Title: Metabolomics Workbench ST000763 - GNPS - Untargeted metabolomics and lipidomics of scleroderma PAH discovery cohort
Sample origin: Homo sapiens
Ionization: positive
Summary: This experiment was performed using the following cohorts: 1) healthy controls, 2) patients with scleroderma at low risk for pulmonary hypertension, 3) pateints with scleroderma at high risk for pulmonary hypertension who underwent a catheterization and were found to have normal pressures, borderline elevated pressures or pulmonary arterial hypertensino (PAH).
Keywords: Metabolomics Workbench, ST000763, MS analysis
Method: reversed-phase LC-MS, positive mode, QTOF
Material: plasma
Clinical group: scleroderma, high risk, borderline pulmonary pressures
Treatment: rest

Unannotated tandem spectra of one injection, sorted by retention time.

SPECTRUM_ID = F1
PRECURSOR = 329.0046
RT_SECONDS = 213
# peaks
98.985:1.00
153.071:0.03
174.990:0.36
176.990:0.28
250.990:0.04
251.000:0.08
251.016:0.05
252.997:0.45
269.187:0.05
329.006:0.96

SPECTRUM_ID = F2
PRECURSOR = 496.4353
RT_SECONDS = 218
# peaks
89.059:0.09
100.114:0.45
102.134:0.09
104.109:0.07
133.088:0.11
184.077:0.64
283.174:0.23
397.216:0.14
413.266:0.14
414.264:1.00
455.306:0.10
461.398:0.30
479.386:0.33
479.407:0.23
496.433:0.71

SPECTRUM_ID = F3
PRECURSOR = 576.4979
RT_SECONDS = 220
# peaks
100.111:0.04
119.087:0.04
279.231:0.48
305.248:0.03
375.319:0.04
397.195:0.07
417.366:0.03
523.447:0.11
531.273:0.16
541.465:0.22
559.387:0.04
559.468:1.00
576.494:0.91

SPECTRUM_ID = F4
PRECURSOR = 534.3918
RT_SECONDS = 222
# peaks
88.078:0.15
88.113:0.22
100.113:0.12
383.057:0.23
397.048:0.40
433.146:0.04
435.225:0.08
435.251:0.03
439.121:0.14
439.135:0.03
517.230:0.06
532.693:0.12
534.391:1.00

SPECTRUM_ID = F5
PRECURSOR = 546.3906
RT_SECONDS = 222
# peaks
83.087:0.02
88.115:0.02
97.105:0.02
100.113:0.30
132.140:0.01
245.055:0.01
379.099:0.01
417.163:0.01
418.177:0.05
512.332:0.02
512.353:0.11
529.365:0.01
529.384:0.01
546.392:1.00

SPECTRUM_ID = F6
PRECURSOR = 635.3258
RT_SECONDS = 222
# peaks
163.111:0.02
219.173:0.05
223.044:0.02
241.197:0.02
271.205:0.04
279.115:0.02
297.116:0.01
305.044:0.01
335.176:0.01
361.097:0.04
411.100:0.02
467.139:0.08
523.201:0.15
573.183:0.01
575.299:0.01
579.264:0.22
635.323:1.00

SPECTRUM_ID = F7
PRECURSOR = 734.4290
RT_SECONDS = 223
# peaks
100.114:0.05
184.076:0.01
219.173:0.01
523.197:0.02
579.259:0.04
616.178:0.16
635.321:0.21
674.230:0.03
734.426:1.00

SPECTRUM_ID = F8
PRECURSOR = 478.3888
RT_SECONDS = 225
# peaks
88.077:0.29
88.113:0.99
478.382:1.00

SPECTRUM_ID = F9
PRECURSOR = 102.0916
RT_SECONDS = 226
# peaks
58.068:0.10
60.048:1.00
60.084:0.22
72.080:0.03
74.099:0.11
102.093:0.74

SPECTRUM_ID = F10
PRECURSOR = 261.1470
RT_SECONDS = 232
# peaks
59.062:0.04
98.975:1.00
99.977:0.18
99.992:0.04
140.001:0.29
141.003:0.23
141.041:0.03
158.052:0.10
158.995:0.11
159.033:0.30
159.999:0.07
160.009:0.07
160.032:0.16
191.084:0.04
200.022:0.10
200.053:0.06
200.927:0.04
201.035:0.04
201.066:0.24
219.064:0.05

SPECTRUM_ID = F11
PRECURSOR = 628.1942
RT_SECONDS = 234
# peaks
207.033:0.06
223.063:0.20
241.073:0.03
266.998:0.19
281.050:0.19
297.083:0.07
341.018:0.17
355.069:0.85
371.100:1.00
389.110:0.03
429.091:0.14
445.119:0.26
593.157:0.06
611.170:0.05
628.193:0.62

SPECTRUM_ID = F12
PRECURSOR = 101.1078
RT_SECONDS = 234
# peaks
54.045:0.06
55.057:0.46
56.060:0.87
59.063:0.52
60.049:0.15
83.088:0.10
84.090:1.00

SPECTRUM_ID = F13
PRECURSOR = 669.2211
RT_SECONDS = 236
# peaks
59.064:0.14
100.114:0.02
101.113:0.02
219.173:0.36
596.376:0.07
669.212:1.00

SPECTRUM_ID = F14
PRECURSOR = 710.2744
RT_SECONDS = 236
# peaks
59.063:0.01
83.088:0.01
100.113:0.19
135.060:0.01
179.175:0.01
537.014:0.04
545.950:0.02
611.279:0.01
611.457:0.01
625.424:0.02
650.122:0.04
650.146:0.08
651.128:0.01
666.410:0.02
710.264:1.00

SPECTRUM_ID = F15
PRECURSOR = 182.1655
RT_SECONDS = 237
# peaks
58.071:0.26
84.081:0.31
99.092:1.00
123.094:0.50
140.079:0.86
140.119:0.40
164.120:0.43

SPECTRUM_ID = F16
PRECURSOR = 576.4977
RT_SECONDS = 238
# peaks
100.111:0.03
279.231:0.60
417.382:0.03
447.340:0.06
475.374:0.05
523.443:0.04
531.266:0.04
541.444:0.05
541.467:0.12
558.478:0.03
559.468:0.89
576.491:1.00

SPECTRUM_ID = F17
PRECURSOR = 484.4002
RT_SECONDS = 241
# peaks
57.070:0.04
59.064:0.21
88.113:0.13
100.109:0.63
125.131:0.06
145.103:0.06
149.097:0.33
231.080:0.57
287.126:0.36
323.223:1.00
323.237:0.58
385.232:0.63
411.261:0.55
467.326:0.23
467.365:0.35
467.430:0.47

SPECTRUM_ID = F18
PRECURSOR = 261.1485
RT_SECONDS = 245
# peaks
98.975:1.00
99.012:0.04
99.980:0.36
140.997:0.11
142.035:0.05
158.995:0.14
158.999:0.07
159.029:0.18
159.999:0.19
160.034:0.05
160.044:0.10
200.976:0.08
201.061:0.30
220.058:0.20
244.130:0.12
261.148:0.66

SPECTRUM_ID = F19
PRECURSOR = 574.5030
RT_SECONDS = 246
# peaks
100.113:0.06
149.130:0.04
163.144:0.05
185.154:0.05
255.236:0.04
269.243:0.05
283.264:0.04
297.278:0.04
311.293:0.04
339.324:0.05
363.364:0.04
401.410:0.14
419.423:0.43
437.433:0.96
465.430:0.41
521.444:0.06
521.462:0.07
533.351:0.06
539.464:0.37
557.296:0.04
557.471:1.00
574.496:0.51

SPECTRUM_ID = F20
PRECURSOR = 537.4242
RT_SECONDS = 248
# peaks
59.062:0.19
100.112:0.01
191.104:0.01
279.106:0.02
416.049:0.05
417.294:0.01
419.353:0.03
433.265:0.01
433.291:0.04
475.803:0.01
477.326:0.04
537.424:1.00

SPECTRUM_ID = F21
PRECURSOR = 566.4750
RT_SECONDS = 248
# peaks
88.113:0.34
100.113:0.04
119.086:0.03
135.114:0.04
219.167:0.03
233.222:0.03
279.196:0.03
369.351:0.89
419.354:0.19
461.344:0.07
461.364:0.05
479.375:0.49
513.475:0.03
531.431:0.05
549.338:0.03
549.442:0.04
566.473:1.00

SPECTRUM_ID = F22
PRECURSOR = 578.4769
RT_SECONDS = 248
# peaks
100.113:0.08
265.176:0.04
293.212:0.04
307.224:0.03
321.240:0.04
335.257:0.04
391.326:0.05
419.353:0.21
460.304:0.04
461.362:0.16
479.371:1.00
525.469:0.03
543.475:0.12
561.490:0.40
578.478:0.82

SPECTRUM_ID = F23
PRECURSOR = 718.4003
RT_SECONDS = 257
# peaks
83.086:0.01
100.112:0.18
184.073:0.08
185.077:0.02
319.911:0.02
463.326:0.04
464.340:0.01
594.207:0.01
616.164:0.01
617.180:0.04
619.423:0.04
658.180:0.02
674.265:0.02
700.489:0.01
700.544:0.02
701.220:0.06
718.396:1.00

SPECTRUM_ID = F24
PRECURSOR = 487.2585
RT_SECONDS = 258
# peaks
83.047:0.03
83.057:0.03
97.078:0.04
133.066:0.02
147.082:0.03
159.022:0.02
171.123:0.04
211.049:0.02
215.084:0.04
260.848:0.02
267.101:0.02
297.123:0.03
323.164:0.03
339.043:0.02
353.190:0.42
427.024:0.02
487.260:1.00

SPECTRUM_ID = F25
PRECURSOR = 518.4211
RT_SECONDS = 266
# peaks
83.087:0.03
100.112:0.36
180.979:0.24
223.059:0.02
360.321:0.69
419.312:0.04
431.352:0.02
435.255:0.03
458.206:0.03
458.290:0.19
465.243:0.03
483.353:0.03
501.273:0.03
501.327:0.03
518.418:1.00

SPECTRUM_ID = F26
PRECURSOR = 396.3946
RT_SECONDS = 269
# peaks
59.063:1.00
338.338:0.07
396.394:0.79

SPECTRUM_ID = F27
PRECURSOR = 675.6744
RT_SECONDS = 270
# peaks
184.073:0.41
185.076:0.12
186.077:0.06
303.304:0.04
321.316:0.11
338.341:1.00
675.672:0.37

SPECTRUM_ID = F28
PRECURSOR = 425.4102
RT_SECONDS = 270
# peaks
59.064:0.05
88.077:0.89
88.114:1.00
100.114:0.04
282.144:0.04
325.280:0.03
326.288:0.11
326.335:0.06
338.235:0.13
407.383:0.07
408.334:0.10
425.412:0.65

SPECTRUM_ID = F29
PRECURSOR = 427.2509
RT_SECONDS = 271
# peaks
88.115:0.01
100.112:0.06
101.121:0.02
109.102:0.01
164.985:0.15
176.988:0.01
179.001:0.20
180.978:0.01
194.998:0.01
247.067:0.08
260.904:0.02
261.068:0.01
261.081:0.05
329.132:0.02
410.426:0.01
427.252:1.00

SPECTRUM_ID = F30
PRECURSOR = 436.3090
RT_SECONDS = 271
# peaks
149.023:0.25
167.035:0.06
230.008:0.03
279.161:0.05
363.096:0.03
376.288:0.08
391.286:0.24
418.163:0.04
419.164:1.00
419.315:0.04

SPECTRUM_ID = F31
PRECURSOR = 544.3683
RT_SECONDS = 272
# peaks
83.086:0.05
100.114:0.50
417.142:0.04
421.924:0.04
527.351:0.06
544.366:1.00

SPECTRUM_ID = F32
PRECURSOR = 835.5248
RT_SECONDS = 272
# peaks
184.073:0.20
219.171:0.46
280.096:0.19
335.180:0.16
364.147:0.15
417.162:1.00
418.162:0.94
419.166:0.76
544.255:0.27
593.268:0.66
594.271:0.52
649.333:0.31
650.328:0.32
705.381:0.16
706.387:0.38
715.472:0.19
762.420:0.29
762.443:0.44
772.529:0.13
775.476:0.27
818.462:0.14
818.491:1.00

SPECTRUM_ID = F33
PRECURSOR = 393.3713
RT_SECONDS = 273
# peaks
57.073:0.05
67.058:0.08
71.088:0.06
72.093:0.04
100.112:0.09
109.102:0.39
113.134:0.05
114.140:0.07
121.026:0.06
149.023:1.00
150.027:0.84
151.027:0.68
167.034:0.12
168.035:0.24
169.040:0.17
252.135:0.05
267.148:0.06
279.157:0.05
280.158:0.17
281.163:0.18
310.148:0.04
393.376:0.72

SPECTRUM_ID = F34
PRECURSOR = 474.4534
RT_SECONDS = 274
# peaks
147.021:0.11
148.024:0.03
165.031:0.04
210.992:0.03
229.003:0.04
306.037:0.03
361.094:0.05
362.100:0.10
417.159:0.26
418.163:1.00

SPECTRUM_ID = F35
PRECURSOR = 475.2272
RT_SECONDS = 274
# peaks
147.020:0.08
148.025:0.04
165.031:0.03
361.092:0.03
362.098:0.05
363.103:0.06
417.156:0.08
418.163:0.26
419.164:1.00
475.226:0.77

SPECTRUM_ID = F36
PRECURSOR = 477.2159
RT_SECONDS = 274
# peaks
159.080:0.03
213.164:0.04
215.143:0.13
223.052:0.18
243.175:0.04
271.206:0.22
279.115:0.32
305.033:0.18
335.177:0.62
361.096:0.44
417.159:1.00
477.216:0.06

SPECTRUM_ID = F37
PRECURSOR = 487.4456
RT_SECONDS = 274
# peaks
59.063:0.58
88.115:0.54
97.079:0.14
100.119:0.10
159.125:0.18
263.174:0.23
270.240:0.08
400.259:0.48
427.265:0.49
469.347:0.72
487.440:1.00

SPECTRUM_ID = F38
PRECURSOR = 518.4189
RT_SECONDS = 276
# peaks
55.057:0.02
83.087:0.05
100.113:0.51
102.091:0.03
305.139:0.06
361.188:0.21
417.154:0.13
417.254:0.07
419.304:0.02
473.315:0.25
518.421:1.00

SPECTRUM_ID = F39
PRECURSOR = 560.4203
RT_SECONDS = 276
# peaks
88.076:0.02
88.114:0.17
361.186:0.03
361.206:0.02
417.154:0.01
417.249:0.02
473.316:0.12
560.413:1.00

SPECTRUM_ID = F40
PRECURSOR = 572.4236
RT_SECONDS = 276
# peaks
83.085:0.01
100.114:0.13
271.210:0.01
279.118:0.04
305.125:0.01
335.166:0.01
335.186:0.01
361.111:0.02
361.190:0.07
361.209:0.01
417.158:0.16
417.251:0.13
438.348:0.02
473.313:0.19
572.421:1.00

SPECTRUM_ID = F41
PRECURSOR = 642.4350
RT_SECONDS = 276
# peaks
119.086:0.10
239.237:0.04
385.295:0.10
487.337:0.07
505.351:0.14
511.183:0.03
512.192:0.11
513.204:0.07
568.249:0.04
569.260:0.11
625.320:1.00
625.406:0.43
642.430:0.28

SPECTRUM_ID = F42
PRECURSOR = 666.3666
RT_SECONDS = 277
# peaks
453.124:0.03
509.184:0.12
565.245:0.10
621.308:1.00
666.365:0.85

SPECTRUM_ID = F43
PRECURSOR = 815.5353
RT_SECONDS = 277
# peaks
184.072:0.12
194.115:0.05
194.128:0.05
194.163:0.02
195.084:0.06
195.113:0.07
195.151:0.08
195.183:0.05
203.144:0.01
219.172:0.11
552.323:0.02
621.282:0.04
621.310:0.13
643.291:0.20
695.236:0.07
719.260:0.02
719.290:0.09
738.259:0.04
755.313:0.03
759.362:0.09
770.508:0.01
815.542:1.00

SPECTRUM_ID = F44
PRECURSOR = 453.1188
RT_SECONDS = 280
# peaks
129.010:0.01
141.068:0.01
147.020:0.01
159.080:0.02
165.008:0.01
175.011:0.01
179.026:0.01
187.037:0.01
195.060:0.02
205.042:0.02
211.061:0.01
223.053:0.24
239.054:0.05
241.060:0.02
279.114:0.02
297.124:0.01
303.019:0.02
321.043:0.02
397.058:0.14
397.080:0.02
453.123:1.00

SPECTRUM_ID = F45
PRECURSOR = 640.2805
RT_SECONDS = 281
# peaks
223.051:0.03
280.117:0.03
336.180:0.04
337.183:0.03
454.125:0.06
455.128:0.07
509.184:0.03
510.187:0.17
511.190:0.27
566.249:0.09
567.252:0.28
622.311:0.10
623.313:1.00

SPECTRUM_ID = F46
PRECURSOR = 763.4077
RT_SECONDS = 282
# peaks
143.117:0.69
143.154:1.00
184.072:0.04
621.312:0.15
638.338:0.03
643.289:0.10
703.300:0.81
719.323:0.04
721.316:0.08
722.250:0.12

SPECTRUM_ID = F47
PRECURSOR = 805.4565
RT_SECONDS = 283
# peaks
84.083:0.16
184.073:0.10
184.144:0.35
184.186:0.16
185.092:0.18
185.132:0.26
185.164:0.75
185.186:0.16
621.299:0.12
643.279:0.75
643.307:0.30
644.289:0.20
644.309:0.29
702.503:0.08
717.259:0.07
717.270:0.27
745.242:0.31
745.291:0.21
761.265:0.07
761.286:0.28
763.291:0.07
805.456:1.00

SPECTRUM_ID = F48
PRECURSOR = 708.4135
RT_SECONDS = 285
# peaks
88.076:0.21
88.113:1.00
509.185:0.05
565.247:0.04
621.310:0.43
706.144:0.07

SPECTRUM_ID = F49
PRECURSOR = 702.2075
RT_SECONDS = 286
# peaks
147.068:0.02
184.073:0.02
207.032:0.04
223.063:0.12
266.998:0.12
281.052:0.18
297.081:0.08
315.093:0.03
341.018:0.25
355.071:0.53
371.102:0.50
429.088:0.38
445.120:0.35
463.128:0.02
519.137:0.04
643.288:0.05
644.296:0.06
651.143:0.02
667.175:0.11
685.184:0.03
685.221:0.03
702.212:1.00

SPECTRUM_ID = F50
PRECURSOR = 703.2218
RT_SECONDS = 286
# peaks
184.072:0.05
223.063:0.08
266.999:0.05
267.998:0.04
281.050:0.09
282.051:0.06
297.082:0.05
298.081:0.03
341.019:0.11
342.020:0.10
355.070:0.23
356.071:0.29
371.103:0.21
372.104:0.26
429.091:0.14
430.089:0.26
445.120:0.11
446.121:0.24
616.169:0.04
643.291:0.53
668.174:0.10
703.212:1.00

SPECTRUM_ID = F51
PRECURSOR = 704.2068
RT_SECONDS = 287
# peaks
184.071:0.04
223.065:0.07
281.050:0.06
299.082:0.04
341.019:0.11
342.018:0.04
343.019:0.06
355.072:0.17
356.068:0.11
357.067:0.20
371.101:0.20
372.101:0.10
373.099:0.21
429.092:0.11
430.097:0.06
431.083:0.19
445.115:0.08
446.127:0.04
447.115:0.20
644.296:0.20
669.173:0.12
704.210:1.00

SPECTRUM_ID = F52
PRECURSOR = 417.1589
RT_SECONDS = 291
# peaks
57.072:0.03
129.059:0.03
147.022:0.02
147.116:0.03
215.136:0.06
223.050:0.06
229.000:0.12
234.901:0.06
271.202:0.01
274.216:0.01
279.113:0.12
305.026:0.01
305.038:0.02
310.947:0.02
335.128:0.03
335.182:0.07
356.950:0.02
361.101:0.11
400.347:0.04
417.158:1.00

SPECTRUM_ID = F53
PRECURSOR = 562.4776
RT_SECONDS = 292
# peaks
83.090:0.02
88.116:0.02
100.113:0.27
475.233:0.01
502.336:0.02
544.489:0.03
545.388:0.01
545.441:0.01
562.483:1.00

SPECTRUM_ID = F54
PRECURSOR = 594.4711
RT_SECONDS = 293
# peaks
83.089:0.02
88.119:0.02
100.112:0.30
153.057:0.02
165.089:0.02
191.105:0.02
321.244:0.04
331.129:0.02
391.322:0.08
397.378:0.03
419.355:0.10
443.310:0.02
479.364:0.02
487.055:0.03
495.368:0.17
507.304:0.03
508.432:0.07
549.306:0.02
559.479:0.04
560.474:0.02
577.383:0.03
594.468:1.00

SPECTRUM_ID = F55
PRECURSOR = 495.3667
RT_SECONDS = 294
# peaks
125.060:0.08
153.055:0.20
169.050:0.04
413.266:0.15
419.351:1.00
495.368:0.73

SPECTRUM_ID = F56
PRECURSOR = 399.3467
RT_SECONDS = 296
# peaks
55.059:0.07
57.070:0.15
59.059:0.07
93.075:0.11
111.043:0.13
129.057:0.29
162.949:0.06
173.096:0.06
199.072:0.49
199.080:0.17
207.207:0.09
227.133:0.07
255.195:0.20
255.206:0.06
256.966:0.29
299.161:0.86
312.205:0.08
338.958:0.09
354.347:0.06
354.371:1.00
381.308:0.21
381.358:0.30

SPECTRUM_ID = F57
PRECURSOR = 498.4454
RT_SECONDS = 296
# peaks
57.070:0.02
83.086:0.07
88.117:0.02
100.114:0.59
199.067:0.09
299.165:0.21
372.972:0.40
385.010:0.06
399.249:0.60
457.316:0.09
463.354:0.07
481.355:0.05
481.432:0.05
498.449:1.00

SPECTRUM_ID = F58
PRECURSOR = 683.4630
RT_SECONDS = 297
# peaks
59.062:0.05
59.068:0.03
410.267:0.01
455.142:0.01
510.193:0.02
511.200:0.05
545.277:0.07
545.301:0.02
567.244:0.02
610.290:0.01
622.300:0.07
622.341:0.02
623.238:0.01
623.310:0.26
623.350:0.03
623.433:0.06
629.270:0.02
666.331:0.02
666.357:0.01
683.461:1.00

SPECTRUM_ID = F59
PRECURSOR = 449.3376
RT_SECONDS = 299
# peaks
59.063:0.66
348.139:0.02
350.203:0.07
350.338:0.20
366.165:0.03
389.328:0.04
431.397:0.03
449.339:1.00

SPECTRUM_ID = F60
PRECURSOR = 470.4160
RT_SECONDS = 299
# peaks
55.059:0.05
83.082:0.06
88.109:0.12
100.112:0.80
137.099:0.03
331.312:0.14
367.214:0.04
369.367:0.04
383.326:0.11
383.346:0.06
393.261:0.07
410.373:0.26
435.282:0.05
435.414:0.21
435.451:0.09
452.389:0.07
453.364:0.05
453.394:0.05
453.457:0.08
453.469:0.08
470.420:1.00

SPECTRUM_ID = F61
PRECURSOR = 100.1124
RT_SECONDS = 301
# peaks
53.042:0.05
55.058:1.00
83.088:0.72
100.114:0.59

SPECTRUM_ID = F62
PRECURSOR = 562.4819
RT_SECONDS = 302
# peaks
59.062:0.02
88.114:0.03
100.113:0.36
179.142:0.04
383.315:0.04
544.475:0.03
545.455:0.02
562.480:1.00

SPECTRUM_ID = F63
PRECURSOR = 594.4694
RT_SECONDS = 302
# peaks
55.057:0.03
83.087:0.03
100.114:0.40
133.064:0.02
177.095:0.03
184.076:0.02
397.378:0.10
487.072:0.09
559.474:0.20
577.528:0.20
594.463:1.00
